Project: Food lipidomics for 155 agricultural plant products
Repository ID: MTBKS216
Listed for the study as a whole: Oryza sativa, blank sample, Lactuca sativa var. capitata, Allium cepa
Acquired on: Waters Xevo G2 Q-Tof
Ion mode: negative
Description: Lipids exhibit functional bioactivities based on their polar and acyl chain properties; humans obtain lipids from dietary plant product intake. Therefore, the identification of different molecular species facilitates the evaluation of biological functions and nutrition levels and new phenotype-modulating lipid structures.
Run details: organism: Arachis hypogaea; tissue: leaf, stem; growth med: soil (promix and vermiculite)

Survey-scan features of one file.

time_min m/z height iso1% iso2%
8.67 221.8493 3.2e2 - -
8.67 197.8099 9.1e2 - -
8.67 669.4515 8.0e2 - -
8.67 485.2788 3.4e2 - -
8.67 127.0550 3.0e2 - -
8.67 700.5053 2.6e2 - -
8.68 121.0412 3.0e2 - -
8.68 139.0105 2.7e2 - -
8.69 106.0432 9.2e2 - -
8.69 322.7172 3.1e2 - -
8.69 146.8771 2.4e2 - -
8.69 144.8827 5.5e2 - -
8.69 243.9000 3.1e2 - -
8.69 780.4445 2.7e2 - -
8.70 320.7162 5.7e2 - -
8.70 136.0511 2.2e2 - -
8.70 322.7139 4.4e2 - -
8.70 693.4653 3.7e2 - -
8.71 734.4627 4.4e2 - -
8.71 221.8415 3.2e2 - -
8.71 669.4481 5.5e2 - -
8.71 142.8822 3.1e2 - -
8.71 696.4696 5.0e2 - -
8.71 144.8782 4.5e2 - -
8.71 101.9348 3.8e2 - -
8.71 319.2317 3.1e2 - -
8.72 160.8885 4.2e2 - -
8.72 938.5432 3.5e2 - -
8.73 673.4792 6.2e2 - -
8.73 219.8500 6.2e2 - -
8.73 199.8061 3.4e2 - -
8.73 300.2078 2.9e2 - -
8.73 106.0366 2.3e2 - -
8.74 144.8822 4.0e2 - -
8.74 257.8139 3.8e2 - -
8.74 148.0514 2.6e2 - -
8.74 142.8792 2.3e2 - -
8.75 299.2056 6.8e2 - -
8.75 669.4588 4.8e2 - -
8.76 697.4839 5.7e2 - -
8.76 136.0535 2.0e2 - -
8.76 485.2857 2.4e2 - -
8.76 112.9846 2.3e2 - -
8.77 937.5386 3.8e2 - -
8.77 694.4435 2.8e2 - -
8.77 187.9444 2.2e2 - -
8.78 156.0583 2.3e2 - -
8.78 947.7821 9.4e2 - -
8.78 939.5523 8.0e2 - -
8.78 148.0561 5.9e2 - -
8.78 696.4655 5.2e2 - -
8.78 101.9318 2.0e2 - -
8.79 673.4890 3.9e2 - -
8.79 693.4470 2.9e2 - -
8.79 221.8401 3.6e2 - -
8.79 146.9673 2.9e2 - -
8.79 833.7380 2.8e2 - -
8.79 219.8448 6.1e2 - -
8.79 300.2092 2.6e2 - -
8.80 432.6352 3.4e2 - -
8.80 180.8381 9.1e2 - -
8.80 162.8378 4.1e2 - -
8.81 734.4734 3.0e2 - -
8.81 146.8767 2.0e2 - -
8.82 195.8132 7.9e2 - -
8.82 299.2018 6.4e2 - -
8.82 673.4781 4.9e2 - -
8.82 587.5031 3.2e2 - -
8.82 101.9349 2.4e2 - -
8.82 159.9796 2.2e2 - -
8.82 199.8081 6.4e2 - -
8.82 756.4453 2.5e2 - -
8.82 160.8398 2.4e2 - -
8.83 592.6059 3.9e2 - -
8.83 780.4372 2.1e2 - -
8.84 948.7794 4.7e2 - -
8.84 1025.8321 2.9e2 - -
8.84 121.0408 2.6e2 - -
8.85 299.2054 8.0e2 - -
8.85 696.4492 2.4e2 - -
8.85 946.7746 9.0e2 - -
8.86 219.8483 5.6e2 - -
8.86 937.5336 3.5e2 54 -
8.86 615.5440 3.3e2 - -
8.86 107.0259 2.3e2 - -
8.86 144.8819 4.8e2 - -
8.86 700.4924 4.1e2 - -
8.86 136.0501 2.7e2 - -
8.86 124.0537 2.4e2 - -
8.87 669.4557 6.1e2 - -
8.87 201.9590 3.2e2 - -
8.87 137.0274 3.1e2 - -
8.87 695.4661 9.2e2 - -
8.87 123.0538 2.7e2 - -
8.88 199.8062 6.0e2 - -
8.89 322.7134 5.3e2 - -
8.89 673.4760 5.2e2 - -
8.89 182.8343 2.2e2 - -
8.89 324.7118 2.2e2 - -
8.91 109.0406 8.7e2 - -
8.91 674.4934 2.1e2 - -
8.91 221.8447 5.3e2 - -
8.91 938.5397 3.7e2 - -
8.91 734.4629 2.2e2 - -
8.92 322.7170 6.0e2 - -
8.92 698.4812 2.5e2 - -
8.92 937.5438 2.8e2 - -
8.92 261.8929 2.1e2 - -
8.93 299.1978 8.3e2 - -
8.93 199.8042 5.7e2 - -
8.93 219.8464 4.0e2 - -
8.93 1027.8530 2.6e2 - -
8.93 130.0403 2.1e2 - -
8.93 139.0078 2.0e2 - -
8.94 144.8833 4.3e2 - -
8.94 952.5080 3.8e2 - -
8.94 124.0534 2.3e2 - -
8.94 142.8817 5.5e2 - -
8.94 219.8504 5.0e2 - -
8.94 319.2324 2.8e2 - -
8.94 101.9301 2.5e2 - -
8.95 697.4856 5.3e2 - -
8.95 669.4575 4.5e2 - -
8.95 138.0141 2.2e2 - -
8.95 189.8607 2.5e2 - -
8.96 197.8056 8.6e2 - -
8.96 146.9649 3.4e2 - -
8.96 148.0527 3.8e2 - -
8.96 700.4926 2.1e2 - -
8.97 697.4756 5.5e2 - -
8.97 693.4549 3.8e2 - -
8.97 159.9786 3.7e2 - -
8.97 756.4435 3.6e2 - -
8.97 255.8231 3.1e2 - -
8.97 121.0409 2.4e2 - -
8.98 693.4478 4.0e2 - -
8.98 199.8067 4.8e2 - -
8.98 320.7220 3.1e2 - -
8.99 322.7133 4.4e2 - -
8.99 673.4656 7.1e2 - -
8.99 261.8883 3.3e2 - -
8.99 106.0399 2.2e2 - -
8.99 802.5694 2.2e2 - -
9.00 142.8782 3.0e2 - -
9.00 109.0404 8.7e2 - -
9.00 195.8105 8.6e2 - -
9.00 428.6309 2.6e2 - -
9.00 300.2031 2.1e2 - -
9.01 144.8796 5.1e2 - -
9.01 696.4660 4.0e2 - -
9.01 938.5423 5.9e2 - -
9.01 669.4414 5.7e2 - -
9.02 952.5272 2.9e2 - -
9.02 257.8233 2.2e2 - -
9.02 146.9628 2.7e2 - -
9.02 693.4249 2.6e2 - -
9.02 239.1344 2.2e2 - -
9.03 199.8030 6.9e2 - -
9.03 938.5492 2.6e2 - -
9.04 137.0245 5.6e2 - -
9.04 219.8453 5.0e2 - -
9.04 107.0255 2.2e2 - -
9.04 320.7203 6.3e2 - -
9.04 197.8102 5.8e2 - -
9.04 127.0508 2.6e2 - -
9.05 255.8271 2.9e2 - -
9.05 698.4659 2.0e2 - -
9.06 144.8822 7.6e2 - -
9.06 937.5240 3.1e2 - -
9.06 669.4521 5.0e2 36 -
9.06 195.8115 4.8e2 - -
9.06 324.7141 3.1e2 - -
9.07 159.9755 3.8e2 - -
9.08 195.8085 6.4e2 - -
9.08 134.0362 2.1e2 - -
9.09 729.4225 3.6e2 - -
9.09 673.4770 3.3e2 - -
9.09 699.4966 5.9e2 - -
9.10 139.0084 3.3e2 - -
9.10 243.8979 3.1e2 - -
9.10 695.4625 8.1e2 36 -
9.10 107.0218 2.4e2 - -
9.10 261.8932 2.3e2 - -
9.11 322.7186 4.5e2 - -
9.12 219.8426 5.9e2 - -
9.12 485.2867 2.6e2 - -
9.12 134.0374 2.2e2 - -
9.12 320.7167 4.9e2 - -
9.12 221.8448 3.7e2 - -
9.12 101.9312 2.6e2 - -
9.12 319.2344 2.3e2 - -
9.13 693.4523 4.6e2 35 -
9.13 199.8084 4.4e2 - -
9.13 324.7161 3.4e2 - -
9.13 669.4578 6.4e2 - -
9.13 144.8817 3.5e2 - -
9.13 146.8767 2.6e2 - -
9.13 257.8170 3.8e2 - -
9.13 142.8819 3.2e2 - -
9.14 697.4864 6.1e2 - -
9.15 146.9662 4.7e2 - -
9.15 101.9349 3.0e2 - -
9.15 123.0525 2.1e2 - -
9.15 197.8063 8.9e2 - -
9.15 255.8180 3.1e2 - -
9.15 123.0588 2.7e2 - -
9.15 951.5276 2.5e2 - -
9.15 261.8891 2.2e2 - -
9.16 673.4618 5.0e2 - -
9.16 698.4903 4.1e2 - -
9.16 195.8134 9.2e2 - -
9.16 669.4472 5.4e2 - -
9.17 109.0430 7.3e2 - -
9.18 695.4721 6.3e2 - -
9.18 673.4850 3.1e2 - -
9.19 697.4765 5.1e2 - -
9.19 693.4454 3.4e2 - -
9.19 734.4508 3.0e2 30 -
9.20 195.8098 9.4e2 - -
9.20 696.4643 6.2e2 - -
9.20 187.9364 2.7e2 - -
9.20 219.8451 4.9e2 - -
9.20 221.8417 4.4e2 - -
9.20 324.7091 2.9e2 - -
9.21 199.8014 6.1e2 - -
9.21 123.0557 2.6e2 - -
9.21 699.4983 3.3e2 - -
9.21 319.2236 2.4e2 - -
9.22 197.8076 8.8e2 - -
9.22 322.7165 3.1e2 - -
9.22 729.4312 2.6e2 - -
9.22 107.0244 2.2e2 - -
9.22 975.8031 6.9e2 - -
9.22 159.9770 3.1e2 - -
9.22 257.8219 3.0e2 - -
9.23 106.0392 2.2e2 - -
9.24 974.8111 9.4e2 - -
9.24 123.0540 7.0e2 - -
9.24 937.5234 4.0e2 - -
9.24 101.9326 2.9e2 - -
9.24 201.9524 2.7e2 - -
9.24 299.2003 9.3e2 - -
9.24 673.4770 4.0e2 - -
9.25 695.4679 8.6e2 - -
9.26 136.0519 3.1e2 - -
9.26 756.4496 2.7e2 - -
9.26 219.8465 6.4e2 - -
9.26 699.4810 3.8e2 - -
9.27 320.7189 4.4e2 - -
9.27 976.8198 2.9e2 - -
9.27 669.4458 4.8e2 - -
9.27 255.8261 2.9e2 - -
9.27 673.4708 2.7e2 - -
9.28 699.5128 3.0e2 - -
9.29 144.8793 8.2e2 - -
9.29 697.4770 4.8e2 - -
9.29 160.8401 2.1e2 - -
9.30 101.9332 8.2e2 - -
9.30 695.4592 7.9e2 - -
9.30 322.7122 5.4e2 - -
9.30 673.4837 2.6e2 - -
9.30 975.8121 6.6e2 - -
9.30 324.7138 3.6e2 - -
9.30 485.2750 2.3e2 - -
9.31 320.7174 4.4e2 - -
9.31 142.8824 3.6e2 - -
9.31 300.2069 2.3e2 - -
9.32 694.4577 2.9e2 - -
9.32 231.9300 6.1e2 - -
9.32 282.9128 2.7e2 - -
9.32 953.5086 2.2e2 - -
9.33 696.4723 3.5e2 - -
9.33 199.8085 4.3e2 - -
9.33 121.0389 2.4e2 - -
9.34 197.8076 6.5e2 - -
9.34 673.4820 2.7e2 - -
9.34 136.0479 2.6e2 - -
9.34 162.8363 3.0e2 - -
9.35 107.0288 5.3e2 - -
9.36 180.8615 2.1e2 - -
9.36 255.8206 4.7e2 - -
9.36 146.8763 3.1e2 - -
9.36 755.4459 2.9e2 - -
9.36 201.9520 2.1e2 - -
9.36 127.0485 2.1e2 - -
9.37 101.9350 2.4e2 - -
9.37 672.4681 5.3e2 - -
9.38 150.0634 2.7e2 - -
9.38 159.9786 5.3e2 - -
9.38 619.6405 3.2e2 - -
9.38 693.4524 4.0e2 - -
9.38 187.9382 2.6e2 - -
9.38 107.0273 2.2e2 - -
9.39 124.0498 4.7e2 - -
9.39 937.5441 3.2e2 - -
9.39 134.0363 2.4e2 - -
9.39 669.4528 4.9e2 - -
9.39 739.4518 2.2e2 - -
9.39 157.0491 2.2e2 - -
9.40 144.8802 5.2e2 - -
9.40 146.8780 2.2e2 - -
9.41 695.4629 9.0e2 - -
9.41 162.8423 4.7e2 - -
9.41 300.2080 3.4e2 - -
9.41 146.9644 3.7e2 - -
9.41 700.5019 3.3e2 69 -
9.42 110.0379 3.5e2 - -
9.42 937.5344 2.8e2 - -
9.42 672.4660 6.2e2 - -
9.42 136.8921 2.7e2 - -
9.43 182.8367 2.4e2 - -
9.44 696.4670 4.5e2 - -
9.44 101.9344 2.1e2 - -
9.44 699.5001 3.9e2 - -
9.44 142.8827 3.9e2 - -
9.44 130.0378 2.6e2 - -
9.44 162.8915 2.1e2 - -
9.44 255.8242 3.7e2 - -
9.44 160.8899 2.0e2 - -
9.45 693.4485 3.5e2 - -
9.45 142.8870 2.7e2 - -
9.45 320.7169 7.3e2 - -
9.45 221.8419 3.6e2 - -
9.45 670.4480 2.3e2 - -
9.46 485.2825 3.6e2 - -
9.46 199.8042 6.5e2 - -
9.47 159.9692 3.0e2 - -
9.47 136.0508 2.6e2 - -
9.48 124.0515 3.1e2 - -
9.48 695.4689 8.0e2 - -
9.48 195.8111 6.1e2 - -
9.49 106.0389 2.1e2 - -
9.49 673.4720 3.0e2 - -
9.50 142.8821 4.6e2 - -
9.51 144.8806 6.7e2 - -
9.51 672.4640 5.0e2 - -
9.51 320.7149 4.7e2 - -
9.51 669.4558 4.5e2 - -
9.51 138.0172 4.4e2 - -
9.51 937.5264 2.2e2 - -
9.51 672.4724 6.4e2 - -
9.52 699.4911 2.5e2 - -
9.52 322.7105 2.4e2 - -
9.52 299.1999 7.6e2 - -
9.52 693.4459 3.3e2 - -
9.53 146.9622 3.3e2 - -
9.53 231.9340 2.6e2 - -
9.53 136.0457 3.7e2 - -
9.53 300.2047 3.4e2 - -
9.54 187.9395 2.3e2 - -
9.54 219.8476 8.3e2 - -
9.54 142.8854 4.4e2 - -
9.54 165.0207 2.2e2 - -
9.56 319.2218 4.8e2 - -
9.56 673.4763 4.3e2 - -
9.57 144.8821 5.3e2 - -
9.57 322.7151 4.6e2 - -
9.57 195.8102 8.6e2 - -
9.57 939.5399 3.6e2 - -
9.57 136.0483 3.2e2 - -
9.58 150.0653 2.6e2 - -
9.58 146.9686 5.0e2 - -
9.58 255.8203 3.5e2 - -
9.58 142.8825 3.2e2 - -
9.58 123.0583 2.9e2 - -
9.58 221.8468 2.8e2 - -
9.58 134.0401 2.1e2 - -
9.58 951.5175 2.0e2 - -
9.59 756.4455 3.7e2 - -
9.59 201.9570 2.6e2 - -
9.59 700.4934 2.1e2 - -
9.59 299.2046 5.6e2 - -
9.59 938.5328 3.7e2 - -
9.59 937.5260 2.9e2 - -
9.60 698.4827 4.4e2 - -
9.60 320.7123 3.7e2 - -
9.61 319.2307 4.0e2 - -
9.61 120.0560 3.7e2 - -
9.61 144.0581 2.1e2 - -
9.61 221.8428 4.4e2 - -
9.61 693.4599 3.3e2 - -
9.61 106.0405 3.0e2 - -
9.61 694.4481 2.2e2 - -
9.62 142.8807 3.8e2 - -
9.62 181.9405 2.1e2 - -
9.62 195.8119 5.4e2 - -
9.63 672.4767 7.9e2 - -
9.63 146.9621 4.5e2 - -
9.64 669.4495 6.1e2 - -
9.64 101.9335 4.3e2 - -
9.64 939.5430 2.2e2 - -
9.64 102.9307 2.1e2 - -
9.64 282.9200 2.0e2 - -
9.65 106.0417 3.2e2 - -
9.65 199.8110 3.2e2 - -
9.65 938.5462 2.8e2 - -
9.66 219.8435 6.4e2 - -
9.66 320.7186 5.2e2 - -
9.66 134.0381 4.8e2 - -
9.66 324.7184 2.6e2 - -
